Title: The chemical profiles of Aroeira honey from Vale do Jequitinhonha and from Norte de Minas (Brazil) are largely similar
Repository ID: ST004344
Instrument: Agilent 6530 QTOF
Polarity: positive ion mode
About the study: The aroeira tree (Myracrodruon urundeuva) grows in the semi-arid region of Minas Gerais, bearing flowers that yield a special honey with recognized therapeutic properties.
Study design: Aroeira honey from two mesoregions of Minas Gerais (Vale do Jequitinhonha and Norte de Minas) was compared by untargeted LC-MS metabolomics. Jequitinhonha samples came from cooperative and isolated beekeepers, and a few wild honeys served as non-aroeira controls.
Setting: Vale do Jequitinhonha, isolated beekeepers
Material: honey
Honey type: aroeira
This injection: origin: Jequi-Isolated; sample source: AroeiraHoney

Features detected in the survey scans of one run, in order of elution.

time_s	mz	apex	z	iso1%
479	243.119	9.7e2	-	-
479	163.075	9.7e2	-	-
479	319.130	3.5e3	1	24
479	315.160	1.9e3	-	-
479	311.135	1.1e3	-	-
479	229.097	1.0e3	-	-
480	323.161	3.0e3	-	-
480	330.194	1.5e3	-	-
480	289.090	1.5e3	-	-
480	160.113	1.0e3	-	-
480	314.161	3.3e3	-	-
480	485.126	1.7e3	-	-
480	144.081	1.5e3	-	-
480	185.107	1.1e3	-	-
481	254.093	2.8e3	-	-
481	122.066	1.1e3	-	-
481	296.149	3.4e3	1	28
481	391.210	1.4e3	-	-
481	138.964	1.2e3	-	-
482	310.128	2.5e3	-	-
482	165.055	1.6e3	-	-
482	281.100	1.2e3	-	-
482	110.976	3.0e3	-	-
482	228.103	1.6e3	-	-
482	170.997	1.4e3	-	-
482	144.101	1.1e3	-	-
482	244.096	1.0e3	-	-
482	111.044	1.0e3	-	-
483	309.097	3.7e3	-	-
483	217.103	1.3e3	-	-
483	116.070	1.1e3	-	-
483	237.077	1.0e3	-	-
483	114.092	3.4e3	-	-
483	387.118	1.3e3	-	-
483	166.960	1.1e3	-	-
484	239.093	1.6e3	-	-
484	194.117	1.2e3	-	-
484	162.112	1.1e3	-	-
485	132.081	3.9e3	-	-
485	238.109	1.8e3	-	-
485	338.148	1.6e3	-	-
485	368.105	1.4e3	-	-
485	391.202	1.0e3	-	-
485	445.796	1.8e3	-	-
486	178.086	2.7e3	-	-
486	227.125	2.5e3	-	-
486	295.111	1.7e3	-	-
486	351.081	1.7e3	-	-
486	297.240	1.5e3	-	-
486	338.143	1.5e3	-	-
486	105.033	1.1e3	-	-
486	133.084	9.6e2	-	-
486	234.146	9.9e2	-	-
487	132.044	4.2e3	1	11
487	138.062	1.6e3	-	-
487	323.108	1.0e3	-	-
487	207.034	9.8e2	-	-
487	223.060	1.6e3	-	-
488	242.092	3.4e3	-	-
488	104.050	1.0e3	-	-
488	331.129	3.0e3	-	-
488	129.102	1.5e3	-	-
488	390.180	1.5e3	-	-
488	393.299	1.3e3	-	-
488	141.958	1.3e3	-	-
489	124.076	1.4e3	-	-
489	382.146	1.1e3	-	-
489	257.092	3.2e3	-	-
489	204.065	1.4e3	-	-
489	136.081	1.3e3	-	-
489	320.186	1.3e3	-	-
489	315.153	1.2e3	-	-
489	203.117	1.2e3	-	-
490	356.133	2.3e3	-	-
490	217.105	1.5e3	-	-
490	327.135	3.7e3	1	33
490	266.140	3.1e3	1	26
490	150.125	1.8e3	-	-
490	152.979	1.3e3	-	-
490	121.099	1.1e3	-	-
490	530.204	1.0e3	-	-
491	122.968	1.2e3	-	-
491	127.073	1.1e3	-	-
492	183.098	1.2e3	-	-
492	279.133	2.3e3	1	26
492	451.170	1.7e3	1	33
492	149.061	1.7e3	-	-
492	247.146	1.6e3	-	-
492	347.122	1.1e3	-	-
492	149.078	1.0e3	-	-
492	163.049	1.0e3	-	-
493	148.076	3.1e3	-	-
493	441.800	1.3e3	-	-
493	109.103	1.1e3	-	-
493	128.070	9.7e2	-	-
494	127.038	1.4e3	-	-
494	310.125	1.2e3	-	-
494	111.046	1.0e3	-	-
494	300.133	1.0e3	-	-
495	225.110	3.6e3	1	21
495	303.136	3.1e3	1	21
495	218.067	1.9e3	-	-
495	337.141	1.4e3	-	-
495	205.098	1.2e3	-	-
495	132.102	9.7e2	-	-
495	136.076	1.1e3	-	-
496	331.129	3.2e3	-	-
496	165.066	3.1e3	-	-
496	321.144	2.7e3	1	20
496	276.123	2.6e3	-	-
496	213.062	1.5e3	-	-
496	158.154	1.1e3	-	-
496	194.119	1.1e3	-	-
496	128.050	1.0e3	-	-
497	240.943	3.0e3	-	-
497	213.065	1.3e3	-	-
497	185.108	1.1e3	-	-
497	368.204	1.0e3	-	-
497	211.088	1.0e3	-	-
497	135.044	2.9e3	-	-
497	207.111	2.2e3	-	-
497	329.172	1.5e3	-	-
497	415.161	1.0e3	-	-
498	290.113	3.1e3	-	-
498	382.149	1.2e3	-	-
498	137.964	1.1e3	-	-
498	249.124	1.6e3	-	-
498	186.149	1.5e3	-	-
499	355.187	1.8e3	-	-
499	208.108	2.9e3	-	-
499	158.060	1.1e3	-	-
499	138.967	9.8e2	-	-
500	410.134	3.6e3	1	32
500	162.108	1.7e3	-	-
500	152.980	1.1e3	-	-
500	207.032	1.0e3	-	-
500	267.072	2.3e3	-	-
500	227.081	1.7e3	-	-
501	133.927	2.0e3	-	-
501	179.070	1.6e3	-	-
501	127.038	1.5e3	-	-
501	360.104	1.1e3	-	-
501	414.270	1.3e3	-	-
501	275.113	1.2e3	-	-
501	234.150	9.8e2	-	-
502	274.107	3.2e3	-	-
502	245.100	1.5e3	-	-
502	185.107	1.4e3	-	-
502	233.134	1.1e3	-	-
503	306.154	2.3e3	-	-
503	194.120	1.2e3	-	-
503	109.029	1.1e3	-	-
503	138.963	1.1e3	-	-
503	304.131	3.2e3	-	-
503	267.120	2.9e3	-	-
503	463.172	1.1e3	-	-
503	467.188	9.9e2	-	-
504	324.164	3.3e3	-	-
504	126.967	1.5e3	-	-
504	111.090	1.1e3	-	-
504	133.099	1.0e3	-	-
504	279.158	1.3e3	-	-
504	186.147	1.3e3	-	-
505	355.186	2.3e3	-	-
505	199.087	1.7e3	-	-
505	393.297	1.4e3	-	-
505	231.120	1.1e3	-	-
506	279.135	2.6e3	-	-
506	321.125	2.5e3	-	-
506	152.107	1.8e3	-	-
506	347.085	1.1e3	-	-
506	122.057	1.1e3	-	-
506	289.098	1.9e3	-	-
506	351.086	1.0e3	-	-
506	152.109	9.6e2	-	-
506	357.101	9.6e2	-	-
507	283.175	1.8e3	-	-
507	265.025	1.4e3	-	-
507	245.096	1.4e3	-	-
508	297.240	1.4e3	-	-
508	133.103	9.7e2	-	-
508	158.059	9.5e2	-	-
508	135.044	2.3e3	-	-
508	333.147	9.6e2	-	-
509	507.267	1.5e3	-	-
509	102.092	9.9e2	-	-
509	116.072	2.0e3	-	-
510	261.129	2.2e3	-	-
510	287.112	2.0e3	-	-
510	391.285	1.9e3	-	-
510	337.140	1.5e3	-	-
510	107.050	1.1e3	-	-
510	317.114	3.3e3	-	-
510	240.077	1.6e3	-	-
510	279.161	1.4e3	-	-
510	237.087	1.3e3	-	-
510	303.146	1.1e3	-	-
510	275.051	1.0e3	-	-
510	201.122	9.8e2	-	-
511	123.098	1.4e3	-	-
